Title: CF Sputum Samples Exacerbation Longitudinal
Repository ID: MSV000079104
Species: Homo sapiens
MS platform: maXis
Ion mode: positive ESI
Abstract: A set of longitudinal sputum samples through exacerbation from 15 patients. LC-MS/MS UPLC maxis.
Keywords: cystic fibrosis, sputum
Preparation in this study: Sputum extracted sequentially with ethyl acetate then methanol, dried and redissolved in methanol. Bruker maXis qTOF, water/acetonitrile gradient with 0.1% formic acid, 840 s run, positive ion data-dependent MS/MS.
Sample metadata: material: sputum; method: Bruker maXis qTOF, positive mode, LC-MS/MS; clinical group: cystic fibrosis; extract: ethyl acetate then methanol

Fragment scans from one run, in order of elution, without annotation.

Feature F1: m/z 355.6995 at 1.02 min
129.105 | 19
155.080 | 13
157.098 | 38
182.138 | 14
194.912 | 13
212.924 | 13
238.049 | 14
241.952 | 13
244.134 | 100
245.129 | 15
248.940 | 20
264.910 | 13
283.181 | 55
290.894 | 14
294.903 | 14
295.878 | 15
299.900 | 13
312.188 | 18
327.886 | 15
339.384 | 13
346.404 | 13
351.684 | 13

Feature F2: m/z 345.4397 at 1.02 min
127.088 | 100
129.102 | 44
130.176 | 36
147.075 | 27
155.083 | 55
172.958 | 29
213.140 | 30
220.109 | 30
233.900 | 53
234.120 | 27
252.915 | 29
255.147 | 50
260.923 | 31
266.933 | 30
269.920 | 34
272.174 | 32
281.955 | 29
288.120 | 32
297.898 | 34
301.153 | 29
304.953 | 27
313.210 | 30

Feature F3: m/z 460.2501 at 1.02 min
127.089 | 89
155.082 | 100
185.097 | 35
201.132 | 32
206.124 | 31
214.153 | 35
224.137 | 31
299.173 | 36
337.875 | 31
344.868 | 34
345.693 | 31
349.407 | 34
355.235 | 32
364.135 | 32
370.883 | 51
379.701 | 33
385.083 | 39
396.847 | 34
411.870 | 31
437.731 | 33
450.731 | 32
458.747 | 32

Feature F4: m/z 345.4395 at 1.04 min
110.073 | 21
112.091 | 21
116.089 | 20
127.087 | 100
129.104 | 32
130.055 | 23
138.069 | 22
158.111 | 21
171.074 | 20
195.112 | 23
206.115 | 22
226.116 | 25
227.114 | 21
255.911 | 21
264.117 | 27
266.129 | 24
269.918 | 22
283.153 | 21
296.947 | 23
304.223 | 20
316.898 | 26
343.731 | 23

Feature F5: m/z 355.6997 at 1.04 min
98.060 | 26
129.105 | 41
147.077 | 29
157.098 | 83
186.123 | 27
221.102 | 26
225.079 | 21
226.122 | 24
242.144 | 20
244.132 | 100
245.136 | 32
249.904 | 19
250.103 | 19
264.156 | 22
284.186 | 46
296.864 | 19
302.016 | 20
312.693 | 19
316.905 | 20
328.394 | 21
332.921 | 25
339.893 | 19

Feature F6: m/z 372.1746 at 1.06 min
101.070 | 60
127.088 | 73
129.102 | 78
155.087 | 58
198.965 | 56
230.926 | 57
273.142 | 60
274.897 | 66
294.773 | 56
294.869 | 57
300.939 | 62
301.132 | 58
301.902 | 67
304.119 | 57
307.907 | 56
321.392 | 61
330.902 | 62
336.886 | 68
354.882 | 91
354.907 | 100
359.153 | 100
359.666 | 100

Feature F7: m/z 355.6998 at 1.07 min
129.105 | 53
147.072 | 38
157.099 | 100
182.034 | 27
186.123 | 60
237.073 | 25
240.913 | 35
244.135 | 94
248.951 | 37
256.061 | 27
272.902 | 25
283.177 | 49
284.897 | 25
297.908 | 27
300.966 | 28
304.099 | 33
308.774 | 27
310.919 | 41
315.094 | 31
319.899 | 32
330.392 | 25
334.357 | 27

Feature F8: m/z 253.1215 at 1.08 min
120.083 | 100
121.084 | 10
130.931 | 15
140.915 | 17
155.023 | 10
160.081 | 11
166.092 | 18
167.078 | 10
167.931 | 11
183.131 | 12
191.944 | 10
196.945 | 12
198.924 | 24
200.932 | 17
209.939 | 11
216.942 | 14
218.940 | 13
234.948 | 20
235.944 | 14
236.949 | 18
239.937 | 17
240.935 | 12

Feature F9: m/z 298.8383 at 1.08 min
112.087 | 41
115.088 | 61
130.049 | 53
140.083 | 37
166.942 | 35
186.114 | 50
194.921 | 35
196.914 | 35
197.105 | 100
202.123 | 60
210.178 | 38
214.134 | 55
227.116 | 58
229.933 | 39
230.930 | 36
263.926 | 42
266.954 | 59
276.918 | 36
277.150 | 37
278.161 | 61
278.906 | 53
297.165 | 49

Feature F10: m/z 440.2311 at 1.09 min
116.092 | 26
127.089 | 46
138.055 | 33
155.083 | 49
173.095 | 85
183.015 | 24
206.101 | 28
244.128 | 51
253.128 | 26
268.145 | 47
277.084 | 24
283.178 | 31
325.169 | 43
327.875 | 23
344.861 | 26
350.036 | 25
362.223 | 24
368.867 | 26
373.191 | 24
412.810 | 24
417.843 | 25
440.234 | 100

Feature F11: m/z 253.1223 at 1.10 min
91.062 | 23
103.043 | 18
103.055 | 33
118.064 | 30
120.082 | 100
121.085 | 46
134.951 | 17
136.077 | 17
155.010 | 19
163.965 | 19
176.901 | 18
183.010 | 19
191.942 | 30
198.925 | 43
216.935 | 51
218.941 | 26
219.940 | 19
221.929 | 27
225.967 | 19
234.948 | 27
236.954 | 42
248.958 | 21

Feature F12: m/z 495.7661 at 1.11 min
127.088 | 100
140.083 | 20
155.083 | 61
252.133 | 29
342.783 | 21
348.838 | 20
351.214 | 24
370.703 | 23
377.428 | 23
384.845 | 22
400.206 | 19
402.946 | 23
408.832 | 20
412.653 | 21
417.314 | 20
418.732 | 37
419.729 | 19
426.146 | 25
439.211 | 26
444.171 | 20
466.314 | 22
495.763 | 34

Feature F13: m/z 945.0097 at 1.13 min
244.090 | 13
422.215 | 21
429.283 | 22
483.112 | 16
566.801 | 5
595.266 | 23
632.766 | 15
712.678 | 19
728.180 | 23
736.766 | 27
738.885 | 20
791.849 | 18
794.674 | 11
796.386 | 6
801.116 | 19
834.678 | 15
926.948 | 8
927.688 | 15
927.936 | 11
928.233 | 12
930.690 | 10
945.000 | 100

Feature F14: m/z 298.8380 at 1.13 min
127.086 | 22
159.073 | 22
180.073 | 24
183.029 | 28
197.104 | 27
202.081 | 22
214.137 | 29
219.931 | 35
219.952 | 23
222.893 | 27
222.976 | 23
227.054 | 28
232.933 | 42
234.909 | 22
239.938 | 27
250.941 | 48
255.162 | 42
257.979 | 29
268.912 | 30
276.938 | 25
288.915 | 28
296.915 | 100

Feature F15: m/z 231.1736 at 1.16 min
111.071 | 41
112.925 | 45
124.976 | 100
143.984 | 42
144.941 | 44
146.925 | 51
150.004 | 50
151.035 | 40
155.921 | 49
165.907 | 42
168.928 | 45
172.987 | 51
174.966 | 44
176.960 | 45
183.907 | 47
187.100 | 49
191.941 | 45
195.914 | 41
200.949 | 45
212.921 | 70
213.923 | 49
217.128 | 48

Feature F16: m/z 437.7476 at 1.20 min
126.055 | 17
127.089 | 30
155.084 | 100
235.110 | 17
244.132 | 37
245.036 | 17
283.188 | 28
290.914 | 21
303.353 | 19
311.176 | 31
312.181 | 26
314.366 | 19
321.677 | 17
360.710 | 18
363.907 | 26
365.206 | 17
374.861 | 20
380.233 | 35
382.432 | 21
386.862 | 20
397.865 | 19
408.888 | 21

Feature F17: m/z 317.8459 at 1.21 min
98.004 | 64
127.093 | 61
149.062 | 54
180.948 | 57
187.147 | 55
188.978 | 56
198.960 | 53
224.032 | 75
227.105 | 84
227.948 | 61
230.930 | 90
234.123 | 57
249.895 | 55
265.902 | 55
269.936 | 72
271.162 | 93
276.074 | 56
292.183 | 71
295.939 | 55
296.919 | 56
299.173 | 100
307.886 | 60

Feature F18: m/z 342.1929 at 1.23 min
114.104 | 46
129.061 | 43
131.085 | 43
198.944 | 43
212.954 | 45
225.892 | 46
244.132 | 100
266.084 | 47
269.938 | 42
276.908 | 47
280.944 | 83
281.868 | 45
287.195 | 49
289.114 | 43
290.901 | 58
293.132 | 45
293.926 | 49
308.914 | 42
315.126 | 43
315.178 | 57
319.721 | 47
339.186 | 43

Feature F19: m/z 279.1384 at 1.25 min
107.050 | 21
116.073 | 51
116.932 | 35
119.053 | 24
129.104 | 21
136.078 | 100
149.028 | 20
162.939 | 28
170.094 | 26
178.084 | 21
180.950 | 29
186.929 | 21
195.916 | 20
212.023 | 22
214.934 | 20
230.928 | 22
231.078 | 22
233.073 | 20
239.942 | 21
242.913 | 23
257.934 | 20
263.911 | 29

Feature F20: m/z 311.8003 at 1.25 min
107.968 | 42
127.092 | 38
130.073 | 37
149.079 | 36
186.926 | 36
212.081 | 41
214.922 | 59
225.895 | 39
233.079 | 42
248.130 | 86
248.933 | 43
250.134 | 37
270.927 | 57
271.094 | 43
272.968 | 45
276.127 | 100
276.913 | 42
283.089 | 44
291.886 | 46
294.140 | 49
294.923 | 65
299.907 | 60

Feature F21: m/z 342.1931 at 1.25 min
158.096 | 23
170.104 | 26
186.124 | 37
193.110 | 21
207.128 | 24
214.091 | 22
244.134 | 100
249.914 | 22
257.244 | 22
260.199 | 22
266.133 | 24
276.913 | 28
282.072 | 25
295.130 | 32
298.162 | 21
298.909 | 27
301.121 | 22
311.135 | 23
313.206 | 27
320.882 | 28
331.218 | 23
336.910 | 24

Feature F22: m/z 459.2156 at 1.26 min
127.089 | 100
155.077 | 50
191.107 | 45
265.902 | 43
314.864 | 46
325.156 | 44
325.964 | 47
326.917 | 44
330.873 | 50
334.852 | 44
335.867 | 62
350.107 | 44
357.880 | 51
370.881 | 69
374.172 | 48
387.851 | 48
388.899 | 64
415.852 | 49
430.702 | 44
434.203 | 51
448.718 | 44
450.194 | 47

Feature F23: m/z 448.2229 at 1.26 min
127.034 | 40
147.082 | 41
186.097 | 39
244.131 | 73
290.025 | 39
319.148 | 39
327.879 | 48
331.166 | 100
333.085 | 39
347.709 | 39
349.854 | 37
352.210 | 44
358.928 | 38
360.880 | 39
362.712 | 41
370.190 | 39
393.992 | 38
395.855 | 43
401.386 | 39
401.858 | 43
427.791 | 39
429.357 | 38

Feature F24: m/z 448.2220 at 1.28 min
127.041 | 57
127.090 | 46
155.083 | 52
213.146 | 50
283.146 | 50
322.306 | 65
330.891 | 52
333.172 | 56
338.889 | 48
342.176 | 46
342.809 | 60
350.866 | 54
353.691 | 50
357.858 | 100
372.207 | 66
379.081 | 62
380.182 | 49
383.718 | 61
387.869 | 57
423.168 | 46
430.917 | 54
446.082 | 50

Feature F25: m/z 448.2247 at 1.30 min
127.095 | 46
128.090 | 54
177.021 | 61
218.914 | 43
244.131 | 51
281.003 | 47
291.893 | 49
294.216 | 49
310.146 | 44
323.160 | 49
331.161 | 100
333.158 | 43
337.902 | 66
348.054 | 60
350.882 | 46
354.683 | 56
360.876 | 51
372.445 | 49
397.361 | 50
401.872 | 47
431.748 | 50
441.684 | 46

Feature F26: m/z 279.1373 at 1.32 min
91.057 | 47
116.070 | 62
119.050 | 29
120.053 | 56
120.080 | 44
134.943 | 58
136.078 | 100
152.955 | 45
161.905 | 28
162.939 | 56
172.072 | 28
175.937 | 31
187.109 | 31
194.906 | 31
194.939 | 36
203.918 | 50
209.927 | 36
212.954 | 28
226.116 | 35
227.949 | 28
230.963 | 31
266.945 | 30

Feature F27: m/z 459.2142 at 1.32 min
127.086 | 90
155.083 | 100
175.119 | 39
296.919 | 31
312.914 | 27
329.163 | 29
336.818 | 27
342.868 | 26
348.247 | 28
352.890 | 28
356.849 | 29
358.962 | 29
362.170 | 34
370.880 | 42
376.408 | 31
388.895 | 40
392.847 | 30
405.715 | 27
414.331 | 26
422.207 | 31
431.206 | 30
448.662 | 27

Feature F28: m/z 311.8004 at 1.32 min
108.051 | 53
174.091 | 75
213.891 | 60
217.087 | 56
225.892 | 52
260.878 | 60
262.905 | 55
264.920 | 60
269.923 | 90
271.927 | 61
272.885 | 57
276.121 | 80
276.914 | 100
278.905 | 52
287.108 | 54
290.914 | 94
292.917 | 53
293.947 | 52
294.920 | 90
296.918 | 77
299.111 | 67
301.066 | 55

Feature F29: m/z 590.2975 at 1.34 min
290.901 | 26
327.094 | 24
380.205 | 24
416.839 | 23
431.938 | 27
446.864 | 24
467.768 | 29
469.491 | 26
469.651 | 26
476.816 | 33
486.166 | 26
494.402 | 27
500.652 | 22
505.782 | 23
509.284 | 24
523.771 | 33
528.788 | 28
529.773 | 26
544.282 | 35
573.797 | 22
582.267 | 23
590.298 | 100

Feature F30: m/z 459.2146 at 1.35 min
127.087 | 92
155.083 | 78
323.135 | 80
329.336 | 80
330.142 | 80
334.212 | 82
337.388 | 85
339.846 | 76
345.390 | 82
351.352 | 75
359.878 | 73
365.176 | 80
366.878 | 92
383.994 | 76
390.067 | 81
396.928 | 92
399.200 | 75
423.918 | 74
426.882 | 91
441.905 | 75
453.358 | 100
456.699 | 82
